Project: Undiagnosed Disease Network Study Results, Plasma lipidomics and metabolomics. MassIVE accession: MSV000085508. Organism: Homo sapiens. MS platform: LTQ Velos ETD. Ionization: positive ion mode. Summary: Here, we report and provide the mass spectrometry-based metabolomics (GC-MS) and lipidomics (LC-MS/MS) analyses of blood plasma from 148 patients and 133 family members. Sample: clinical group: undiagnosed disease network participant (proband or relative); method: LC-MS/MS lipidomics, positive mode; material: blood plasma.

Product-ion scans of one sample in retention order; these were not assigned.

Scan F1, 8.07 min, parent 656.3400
639.3046:100 638.5125:11 600.2288:5 597.3583:2 571.3436:16

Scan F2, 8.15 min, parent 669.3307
669.3319:50 613.2690:100 557.2068:51 501.1447:3 383.1989:3 369.1828:97 353.1884:3 339.1721:3 313.1201:27 283.1095:11 245.0941:7 227.0471:2 189.0314:3 181.0263:15

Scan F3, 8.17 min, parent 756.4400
756.4358:11 669.3319:100 637.4847:4 613.2710:39 565.2485:3 491.3057:3 490.8631:4 372.7553:4 369.1842:16 252.8261:4 158.8519:4

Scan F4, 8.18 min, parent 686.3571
627.3540:12 571.4019:13 492.8767:10 429.0766:11 401.2091:26 386.2072:30 285.0410:9 281.1884:8 255.2310:11 230.0945:11 219.1589:9 184.0732:100 160.0272:10 143.0773:10 135.8702:13 124.9280:8 104.0580:10

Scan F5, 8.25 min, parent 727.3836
669.3315:100 613.2681:58 557.2012:19 546.7684:6 532.1877:5 507.8710:7 487.3284:6 399.8069:5 369.1829:36 348.8947:5 286.0489:5 184.0727:6 168.8223:6 115.0473:5 103.0488:5 97.8753:6

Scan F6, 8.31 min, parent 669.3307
669.3314:53 613.2685:100 557.2064:50 501.1437:4 383.1976:3 369.1826:96 353.1881:3 339.1713:3 313.1199:27 283.1092:11 245.0938:7 227.0472:2 189.0311:3 181.0261:16

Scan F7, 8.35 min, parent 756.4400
748.3475:4 747.3034:10 739.2748:22 738.3595:13 720.2501:6 698.2897:7 697.5782:10 696.8438:5 693.7175:5 674.2929:5 672.2007:4 671.1573:9 669.3149:100 661.3233:5 635.1341:8 633.2709:3 614.9922:3 613.3040:7 538.3748:5 537.5438:3 363.6746:5 207.8951:5

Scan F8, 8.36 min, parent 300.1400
283.1798:58 282.3401:100 272.8050:3 272.1956:9 264.2585:4 258.0907:3 257.2415:3 256.1394:9 244.1565:3 240.1964:17 239.1410:5 226.2590:5 222.2334:13 215.1304:3 193.8538:7 169.0297:4 167.9618:3 155.9075:3 139.0061:5 134.1460:5 123.9041:4 122.0166:3

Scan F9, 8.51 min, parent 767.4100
750.5349:100 749.4060:39 732.0076:10 730.9868:9 709.2683:11 708.4735:24 707.4080:37 706.6564:17 688.8350:19 683.3597:12 682.2883:50 673.5301:9 653.0512:11 637.3205:48 632.0065:13 631.1609:12 618.2750:9 613.2394:13 578.7224:9 546.0427:14 488.7915:13 184.0124:12

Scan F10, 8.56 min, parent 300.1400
300.1373:39 283.2198:100 282.2807:93 272.2690:15 271.1490:7 258.9581:7 258.2254:12 254.1801:6 241.1916:8 240.1954:6 219.1079:5 214.2214:11 212.1674:9 203.0523:12 199.0740:10 171.0841:9 168.0364:5 160.1814:9 146.0004:7 141.0583:5 139.1010:8 137.1427:7

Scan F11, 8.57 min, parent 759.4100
701.3578:52 401.2088:100 371.1989:5 301.1547:3 284.2654:5 283.2633:8 281.0555:2 245.0930:8 241.0630:6 184.0733:16

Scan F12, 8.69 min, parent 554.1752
537.3051:100 536.3540:94 535.2966:44 519.2491:25 518.1663:12 496.3048:29 495.2757:25 494.2262:40 493.2857:18 477.4797:15 469.0504:41 466.2900:14 465.2884:13 424.4160:10 408.9864:11 371.2127:25 314.2328:31 313.1225:77 298.0620:17 297.1608:82 296.1228:97 295.1595:71
